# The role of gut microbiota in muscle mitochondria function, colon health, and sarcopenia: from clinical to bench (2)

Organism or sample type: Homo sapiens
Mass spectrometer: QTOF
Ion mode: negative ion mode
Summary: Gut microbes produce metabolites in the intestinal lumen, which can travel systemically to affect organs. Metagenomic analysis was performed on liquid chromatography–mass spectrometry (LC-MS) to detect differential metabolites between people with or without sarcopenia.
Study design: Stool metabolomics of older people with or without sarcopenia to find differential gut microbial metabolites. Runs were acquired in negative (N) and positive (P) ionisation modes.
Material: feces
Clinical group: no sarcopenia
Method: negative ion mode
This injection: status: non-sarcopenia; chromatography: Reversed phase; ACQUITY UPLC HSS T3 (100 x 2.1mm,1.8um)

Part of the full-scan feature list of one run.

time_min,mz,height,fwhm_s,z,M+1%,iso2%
3.94,354.913,3.4e2,2,-,-,-
3.94,372.879,3.3e2,3,-,-,-
3.94,386.044,3.2e2,2,-,-,-
3.94,307.931,3.2e2,6,-,-,-
3.94,356.020,2.9e2,3,-,-,-
3.95,135.046,9.9e2,3,-,-,-
3.95,432.060,8.2e2,2,-,-,-
3.95,107.049,8.2e2,4,-,-,-
3.95,328.993,6.6e2,3,-,-,-
3.95,301.975,5.8e2,3,-,-,-
3.95,263.024,5.7e2,4,-,-,-
3.95,352.915,5.7e2,3,-,-,-
3.95,369.066,5.6e2,2,-,-,-
3.95,93.035,5.6e2,4,-,-,-
3.95,193.816,5.3e2,127,-,-,-
3.95,323.044,5.3e2,5,-,-,-
3.95,292.924,4.8e2,3,-,-,-
3.95,429.085,3.8e2,2,-,-,-
3.95,254.950,3.7e2,8,-,-,-
3.95,370.882,3.4e2,3,-,-,-
3.95,157.087,8.3e2,31,-,-,-
3.95,405.042,3.7e2,2,-,-,-
3.95,119.947,3.7e2,6,-,-,-
3.95,313.016,3.2e2,2,-,-,-
3.95,243.124,3.0e2,7,-,-,-
3.96,322.133,3.4e2,2,-,-,-
3.97,677.137,7.4e2,3,-,-,-
3.97,540.171,7.1e2,3,-,-,-
3.97,99.926,4.3e2,42,-,-,-
3.99,317.114,9.3e2,3,-,-,-
4.00,215.129,8.1e2,16,-,-,-
4.00,241.048,7.9e2,4,-,-,-
4.00,317.034,5.6e2,3,-,-,-
4.00,320.906,5.3e2,3,-,-,-
4.00,314.061,4.8e2,3,-,-,-
4.00,111.075,4.7e2,3,-,-,-
4.00,300.943,4.1e2,2,-,-,-
4.00,273.127,2.9e2,2,-,-,-
4.00,248.092,9.8e2,3,-,-,-
4.00,214.030,7.1e2,3,-,-,-
4.00,298.946,5.7e2,2,-,-,-
4.00,276.020,5.3e2,2,-,-,-
4.00,136.077,4.3e2,2,-,-,-
4.00,187.098,3.5e2,18,-,-,-
4.00,198.907,3.3e2,7,-,-,-
4.00,323.161,3.2e2,2,-,-,-
4.01,238.074,8.3e2,4,-,-,-
4.01,337.046,6.9e2,6,-,-,-
4.01,256.064,3.9e2,2,-,-,-
4.01,217.850,3.0e2,5,-,-,-
4.02,392.098,4.9e2,3,-,-,-
4.02,286.165,3.6e2,2,-,-,-
4.02,514.892,3.0e2,8,-,-,-
4.03,201.888,4.9e2,4,-,-,-
4.03,193.050,3.8e2,3,-,-,-
4.03,170.884,2.7e2,4,-,-,-
4.03,201.025,2.7e2,5,-,-,-
4.03,137.025,2.5e2,3,-,-,-
4.04,243.123,3.5e2,3,-,-,-
4.05,195.066,4.6e2,2,-,-,-
4.05,241.144,4.1e2,2,-,-,-
4.05,243.898,4.0e2,5,-,-,-
4.05,398.123,7.4e2,3,-,-,-
4.05,380.135,5.6e2,3,-,-,-
4.06,241.107,5.7e2,4,-,-,-
4.06,256.037,4.4e2,2,-,-,-
4.06,347.102,4.3e2,2,-,-,-
4.06,240.051,3.8e2,2,-,-,-
4.06,203.046,3.8e2,3,-,-,-
4.06,366.904,3.3e2,2,-,-,-
4.07,127.871,1.1e3,4,-,-,-
4.07,142.066,9.5e2,4,-,-,-
4.07,437.097,8.7e2,3,-,-,-
4.07,363.098,8.7e2,3,-,-,-
4.07,190.051,8.5e2,4,-,-,-
4.07,405.109,7.4e2,3,-,-,-
4.07,289.044,7.3e2,4,-,-,-
4.07,324.015,7.1e2,3,-,-,-
4.07,378.155,6.7e2,2,-,-,-
4.07,234.041,5.7e2,3,-,-,-
4.07,439.112,5.6e2,3,-,-,-
4.07,375.098,5.2e2,4,-,-,-
4.07,380.902,5.0e2,2,-,-,-
4.07,160.040,4.5e2,2,-,-,-
4.07,365.113,3.4e2,3,-,-,-
4.08,132.046,1.0e3,3,-,-,-
4.08,409.139,9.2e2,2,-,-,-
4.08,218.045,7.4e2,4,-,-,-
4.08,262.025,6.5e2,4,-,-,-
4.08,286.069,5.3e2,3,-,-,-
4.08,172.040,4.4e2,3,-,-,-
4.08,131.038,4.3e2,2,-,-,-
4.08,113.989,4.1e2,5,-,-,-
4.08,364.907,3.6e2,3,-,-,-
4.09,186.056,9.9e2,4,-,-,-
4.09,191.046,7.7e2,4,-,-,-
4.09,328.042,6.8e2,3,-,-,-
4.09,346.972,4.0e2,3,-,-,-
4.09,362.055,3.3e2,3,-,-,-
4.09,180.831,2.9e2,5,-,-,-
4.10,348.166,5.8e2,3,-,-,-
4.10,321.147,3.7e2,2,-,-,-
4.11,319.128,9.2e2,4,-,-,-
4.12,153.092,3.2e2,2,-,-,-
4.13,168.887,4.8e2,23,-,-,-
4.14,335.161,7.9e2,5,-,-,-
4.14,259.145,6.6e2,4,-,-,-
4.14,549.232,4.4e2,2,-,-,-
4.14,189.858,3.1e2,3,-,-,-
4.15,698.069,7.2e2,2,-,-,-
4.15,667.139,6.3e2,3,-,-,-
4.15,752.087,6.8e2,3,-,-,-
4.15,729.129,6.3e2,3,1,69,-
4.15,774.017,6.3e2,2,-,-,-
4.15,691.182,6.1e2,2,-,-,-
4.15,723.173,4.9e2,2,-,-,-
4.15,119.052,4.3e2,5,-,-,-
4.16,654.166,1.1e3,4,1,37,-
4.16,694.158,6.0e2,3,-,-,-
4.17,289.164,7.1e2,3,-,-,-
4.17,367.211,4.3e2,2,-,-,-
4.17,271.155,2.8e2,6,-,-,-
4.18,319.082,4.7e2,9,-,-,-
4.18,227.128,3.4e2,4,-,-,-
4.19,447.204,3.7e2,3,-,-,-
4.19,143.071,3.1e2,4,-,-,-
4.20,231.159,6.9e2,2,-,-,-
4.20,231.123,6.2e2,2,-,-,-
4.20,392.171,5.9e2,2,-,-,-
4.20,122.894,5.2e2,45,-,-,-
4.20,317.113,4.3e2,3,-,-,-
4.20,255.123,4.7e2,4,-,-,-
4.21,301.144,6.0e2,2,-,-,-
4.21,305.150,5.5e2,2,-,-,-
4.21,241.107,5.1e2,5,-,-,-
4.21,194.956,3.8e2,14,-,-,-
4.21,151.077,3.8e2,2,-,-,-
4.21,256.822,3.5e2,5,-,-,-
4.22,201.889,4.1e2,18,-,-,-
4.23,299.129,8.3e2,3,-,-,-
4.23,165.913,3.2e2,6,-,-,-
4.23,99.082,2.5e2,3,-,-,-
4.24,487.195,6.2e2,3,-,-,-
4.24,335.106,4.2e2,2,-,-,-
4.25,145.862,3.6e2,7,-,-,-
4.25,489.211,4.3e2,3,-,-,-
4.25,170.884,4.3e2,19,-,-,-
4.26,199.097,5.3e2,16,-,-,-
4.26,259.050,3.7e2,2,-,-,-
4.27,434.029,1.0e3,3,-,-,-
4.27,309.165,5.7e2,2,-,-,-
4.27,413.090,3.5e2,2,-,-,-
4.27,183.064,3.2e2,2,-,-,-
4.27,119.037,3.1e2,10,-,-,-
4.28,291.902,1.1e3,3,-,-,-
4.28,241.122,5.2e2,3,-,-,-
4.28,229.144,5.0e2,7,-,-,-
4.28,149.009,4.9e2,2,-,-,-
4.28,477.961,4.5e2,2,-,-,-
4.28,475.963,4.5e2,2,-,-,-
4.28,439.987,4.3e2,2,-,-,-
4.28,400.100,4.3e2,2,-,-,-
4.28,334.186,3.6e2,2,-,-,-
4.28,983.991,3.5e2,51,-,-,-
4.29,351.100,5.5e2,2,-,-,-
4.29,441.985,3.3e2,2,-,-,-
4.29,189.859,2.8e2,7,-,-,-
4.30,145.087,3.5e2,3,-,-,-
4.30,99.082,2.6e2,4,-,-,-
4.30,385.168,1.1e3,5,-,-,-
4.31,711.284,5.6e2,2,-,-,-
4.31,319.128,3.6e2,5,-,-,-
4.32,198.907,4.9e2,30,-,-,-
4.33,356.098,1.1e3,3,-,-,-
4.33,164.066,8.6e2,3,-,-,-
4.33,120.076,6.2e2,3,-,-,-
4.34,295.154,6.6e2,2,-,-,-
4.34,78.959,4.0e2,5,-,-,-
4.34,453.944,3.7e2,2,-,-,-
4.35,514.892,3.2e2,16,-,-,-
4.35,246.075,9.2e2,7,-,-,-
4.35,241.108,3.1e2,2,-,-,-
4.36,201.025,4.4e2,25,-,-,-
4.37,472.134,6.2e2,3,-,-,-
4.37,259.145,6.1e2,3,-,-,-
4.37,447.204,4.3e2,4,-,-,-
4.37,268.953,3.2e2,13,-,-,-
4.37,347.112,3.1e2,2,-,-,-
4.38,335.160,1.1e3,2,-,-,-
4.38,303.135,7.3e2,4,-,-,-
4.38,693.274,5.3e2,2,-,-,-
4.38,361.222,2.6e2,3,-,-,-
4.39,458.120,6.7e2,4,-,-,-
4.40,273.170,7.2e2,5,-,-,-
4.40,231.051,4.5e2,10,-,-,-
4.40,233.139,4.4e2,19,-,-,-
4.40,341.985,3.2e2,3,-,-,-
4.41,441.828,1.1e3,3,-,-,-
4.41,248.979,9.2e2,2,-,-,-
4.41,347.939,9.1e2,2,-,-,-
4.41,232.984,6.9e2,4,-,-,-
4.41,349.935,6.2e2,2,-,-,-
4.41,209.080,5.5e2,4,-,-,-
4.41,277.970,5.3e2,2,-,-,-
4.41,313.959,4.5e2,2,-,-,-
4.41,319.978,4.5e2,2,-,-,-
4.41,351.217,3.8e2,2,-,-,-
4.41,90.035,3.4e2,2,-,-,-
4.42,323.975,8.6e2,3,-,-,-
4.42,311.962,6.8e2,3,-,-,-
4.43,173.081,4.2e2,3,-,-,-
4.45,343.118,7.2e2,3,-,-,-
4.45,482.286,5.2e2,2,-,-,-
4.45,554.188,3.0e2,4,-,-,-
4.45,329.102,5.2e2,4,-,-,-
4.45,253.827,3.0e2,18,-,-,-
4.46,359.206,3.4e2,5,-,-,-
4.46,271.155,2.6e2,4,-,-,-
4.47,220.846,5.3e2,33,-,-,-
4.47,185.118,3.0e2,5,-,-,-
4.48,220.115,9.2e2,3,-,-,-
4.48,203.129,5.4e2,2,-,-,-
4.48,381.191,4.5e2,2,-,-,-
4.48,349.176,3.5e2,4,-,-,-
4.49,229.108,6.6e2,3,-,-,-
4.49,283.967,5.9e2,15,-,-,-
4.49,444.140,4.9e2,3,-,-,-
4.49,146.058,4.5e2,2,-,-,-
4.49,201.889,4.3e2,10,-,-,-
4.49,514.892,3.6e2,13,-,-,-
4.49,245.896,3.3e2,4,-,-,-
4.49,447.203,5.5e2,3,-,-,-
4.49,256.822,4.3e2,26,-,-,-
4.49,231.123,3.9e2,3,-,-,-
4.49,280.123,3.9e2,2,-,-,-
4.49,165.912,3.5e2,4,-,-,-
4.50,262.069,3.9e2,6,-,-,-
4.50,269.044,3.2e2,5,-,-,-
4.50,501.174,3.0e2,2,-,-,-
4.50,184.880,2.8e2,6,-,-,-
4.51,1036.992,3.2e2,20,-,-,-
4.51,268.953,2.9e2,7,-,-,-
4.51,181.839,2.8e2,6,-,-,-
4.51,431.096,2.7e2,2,-,-,-
4.52,379.140,7.6e2,3,-,-,-
4.52,385.167,4.3e2,3,-,-,-
4.53,381.100,5.3e2,3,-,-,-
4.53,78.960,3.8e2,8,-,-,-
4.53,363.941,2.5e2,3,-,-,-
4.54,241.107,3.1e2,5,-,-,-
4.54,415.179,2.7e2,3,-,-,-
4.54,480.032,1.1e3,3,-,-,-
4.54,355.169,5.9e2,3,-,-,-
4.54,243.124,3.3e2,4,-,-,-
4.55,343.212,9.8e2,24,-,-,-
4.55,482.028,8.8e2,3,-,-,-
4.55,213.149,5.4e2,4,-,-,-
4.55,217.851,4.8e2,35,-,-,-
4.55,119.947,3.9e2,34,-,-,-
4.56,222.831,6.7e2,24,-,-,-
4.57,416.197,7.5e2,4,-,-,-
4.57,170.885,4.3e2,15,-,-,-
4.57,166.866,4.2e2,33,-,-,-
4.57,271.156,3.2e2,3,-,-,-
4.57,211.947,2.3e2,3,-,-,-
4.58,168.887,3.9e2,14,-,-,-
4.59,197.903,4.9e2,29,-,-,-
4.59,285.964,4.6e2,14,-,-,-
4.59,229.144,5.6e2,77,-,-,-
4.59,254.994,5.6e2,2,-,-,-
4.59,195.769,4.6e2,4,-,-,-
4.59,271.191,4.5e2,3,-,-,-
4.59,187.861,3.8e2,28,-,-,-
4.60,295.887,1.1e3,3,-,-,-
4.60,217.048,1.0e3,4,-,-,-
4.60,220.023,6.8e2,3,-,-,-
4.60,277.920,5.4e2,4,-,-,-
4.60,296.008,5.3e2,4,-,-,-
4.60,193.004,4.7e2,3,-,-,-
4.60,160.811,4.3e2,6,-,-,-
4.61,135.046,1.1e3,3,-,-,-
4.61,297.883,9.8e2,3,-,-,-
4.61,353.126,8.4e2,3,-,-,-
4.61,293.034,7.6e2,3,-,-,-
4.61,293.079,6.0e2,2,-,-,-
4.61,355.897,4.3e2,3,-,-,-
4.61,415.118,4.2e2,2,-,-,-
4.61,257.140,4.0e2,3,-,-,-
4.61,356.135,4.0e2,2,-,-,-
4.62,382.160,4.2e2,2,-,-,-
4.62,305.150,3.9e2,4,-,-,-
4.62,357.139,3.3e2,2,-,-,-
4.62,299.880,3.3e2,2,-,-,-
4.64,197.082,5.8e2,2,-,-,-
4.64,463.164,3.5e2,2,-,-,-
4.64,345.227,6.0e2,9,-,-,-
4.64,359.169,5.1e2,4,-,-,-
4.64,153.092,4.8e2,2,-,-,-
4.64,258.819,4.4e2,33,-,-,-
4.64,201.889,3.8e2,3,-,-,-
4.64,399.183,3.7e2,3,-,-,-
4.65,201.113,4.4e2,19,-,-,-
4.65,254.949,2.8e2,4,-,-,-
4.66,201.802,1.1e3,139,-,-,-
4.66,189.957,3.8e2,22,-,-,-
4.67,267.160,8.1e2,3,-,-,-
4.67,174.056,5.7e2,2,-,-,-
4.67,359.207,3.8e2,8,-,-,-
4.68,144.045,6.8e2,3,-,-,-
4.68,213.113,4.6e2,74,-,-,-
4.68,241.107,3.6e2,3,-,-,-
4.69,113.989,3.3e2,3,-,-,-
4.69,297.097,1.1e3,3,-,-,-
4.69,382.160,5.0e2,4,-,-,-
4.69,268.953,2.9e2,9,-,-,-
4.70,676.292,4.8e2,7,-,-,-
4.71,209.117,3.9e2,2,-,-,-
4.72,239.128,4.2e2,2,-,-,-
4.72,406.207,4.1e2,5,-,-,-
4.72,287.148,3.3e2,4,-,-,-
4.72,613.297,3.2e2,4,-,-,-
4.73,627.286,1.0e3,6,1,42,42
4.73,547.326,6.0e2,5,-,-,-
4.73,690.245,5.7e2,7,1,54,-
4.73,623.307,5.7e2,7,-,-,-
4.73,367.988,5.1e2,2,-,-,-
4.73,711.264,3.5e2,4,-,-,-
4.73,334.141,3.3e2,3,-,-,-
4.74,545.311,1.1e3,6,1,40,-
4.74,674.277,9.1e2,7,1,47,-
4.74,461.190,2.7e2,2,-,-,-
4.74,611.283,8.2e2,6,-,-,-
4.74,709.250,5.9e2,7,-,-,-
4.74,907.456,5.4e2,2,-,-,-
4.74,647.259,5.3e2,8,-,-,-
4.74,353.127,5.1e2,4,-,-,-
4.74,134.894,4.8e2,8,-,-,-
4.74,605.295,4.1e2,8,-,-,-
4.74,909.471,3.5e2,2,-,-,-
4.74,649.269,3.5e2,6,-,-,-
4.74,271.156,3.3e2,3,-,-,-
4.75,484.207,3.9e2,3,-,-,-
4.75,271.153,3.8e2,4,-,-,-
4.75,692.258,3.3e2,5,-,-,-
4.76,315.124,7.2e2,3,-,-,-
4.78,259.060,8.5e2,4,-,-,-
4.78,619.311,6.7e2,10,-,-,-
4.80,382.161,5.4e2,3,-,-,-
4.81,201.025,3.4e2,7,-,-,-
4.82,259.182,3.9e2,2,-,-,-
4.83,271.155,3.5e2,4,-,-,-
4.83,468.212,3.2e2,6,-,-,-
4.83,500.238,2.7e2,4,-,-,-
4.84,94.030,7.8e2,2,-,-,-
4.84,621.326,4.1e2,4,-,-,-
4.85,376.102,7.2e2,5,-,-,-
4.85,470.228,5.4e2,7,-,-,-
4.85,158.847,4.3e2,64,-,-,-
4.85,620.315,3.0e2,7,-,-,-
4.86,445.189,5.8e2,5,-,-,-
4.86,313.108,4.0e2,4,-,-,-
4.87,363.144,6.3e2,5,-,-,-
4.87,281.248,3.3e2,10,-,-,-
4.88,377.122,3.8e2,4,-,-,-
4.88,631.161,3.7e2,2,-,-,-
4.88,254.949,3.0e2,3,-,-,-
4.89,245.564,5.7e2,7,-,-,-
4.89,229.083,4.8e2,3,-,-,-
4.89,253.827,3.9e2,16,-,-,-
4.89,201.889,3.8e2,9,-,-,-
4.89,383.153,3.1e2,4,-,-,-
4.89,103.920,3.0e2,9,-,-,-
4.90,484.207,2.9e2,4,-,-,-
4.91,429.194,3.5e2,3,-,-,-
4.92,426.008,6.2e2,2,-,-,-
4.92,303.218,5.4e2,6,-,-,-
4.92,342.119,3.0e2,2,-,-,-
4.93,461.984,7.5e2,3,-,-,-
4.93,463.982,6.7e2,2,-,-,-
4.93,428.005,3.5e2,2,-,-,-
4.93,459.169,3.2e2,5,-,-,-
4.94,255.150,5.8e2,3,-,-,-
4.94,426.191,3.6e2,3,-,-,-
4.94,500.201,3.2e2,6,-,-,-
4.94,246.074,3.0e2,8,-,-,-
4.95,407.279,8.1e2,2,-,-,-
4.95,352.057,5.7e2,3,-,-,-
4.97,124.041,5.6e2,3,-,-,-
4.97,536.322,4.3e2,3,-,-,-
4.98,273.077,7.9e2,4,-,-,-
4.98,113.097,6.7e2,42,-,-,-
4.98,220.846,5.6e2,86,-,-,-
4.98,305.152,5.1e2,4,-,-,-
4.99,319.190,9.4e2,3,-,-,-
4.99,432.013,4.2e2,2,-,-,-
4.99,413.163,9.3e2,4,-,-,-
4.99,430.017,5.3e2,2,-,-,-
4.99,531.222,4.9e2,2,-,-,-
4.99,271.156,3.2e2,3,-,-,-
4.99,491.284,3.0e2,5,-,-,-
